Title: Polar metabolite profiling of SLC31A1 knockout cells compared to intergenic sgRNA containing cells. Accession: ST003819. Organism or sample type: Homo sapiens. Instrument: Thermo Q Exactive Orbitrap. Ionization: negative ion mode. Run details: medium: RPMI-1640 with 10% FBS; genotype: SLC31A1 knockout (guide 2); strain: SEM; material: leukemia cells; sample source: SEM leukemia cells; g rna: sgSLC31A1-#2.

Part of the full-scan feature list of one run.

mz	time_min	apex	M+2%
219.015	11.95	2.6e6	-
158.010	12.01	1.8e6	-
307.011	12.01	1.6e6	-
88.988	12.04	5.9e7	1
298.917	12.04	1.5e7	-
220.940	12.04	1.5e7	4
148.955	12.04	5.8e6	4
376.894	12.04	3.0e6	11
210.972	12.06	4.6e6	5
482.961	12.06	2.3e6	-
270.939	12.08	3.2e6	-
288.950	12.10	1.1e7	-
287.953	12.12	2.8e6	-
366.927	12.12	2.5e6	9
219.015	12.20	2.7e6	-
217.035	12.22	2.5e6	-
155.993	12.24	2.3e6	-
96.960	12.24	2.0e6	-
351.038	12.24	1.8e6	-
140.983	12.26	4.6e6	-
231.015	12.26	2.1e6	-
94.981	12.28	9.3e6	-
372.971	12.32	2.5e6	6
111.009	12.34	2.6e6	-
191.020	12.36	3.2e7	2
111.009	12.40	2.2e6	-
207.015	12.42	2.3e6	4
153.997	12.44	6.8e7	-
123.999	12.44	9.9e6	-
229.035	12.44	1.5e6	-
304.079	12.63	2.3e6	-
94.981	12.71	9.0e6	-
349.042	12.73	1.9e6	-
106.996	12.81	7.3e6	-
199.991	12.81	1.7e6	-
197.977	12.83	1.6e6	-
197.987	12.87	2.2e8	5
153.997	12.89	9.5e7	4
123.999	12.89	1.4e7	5
94.981	12.98	9.1e6	-
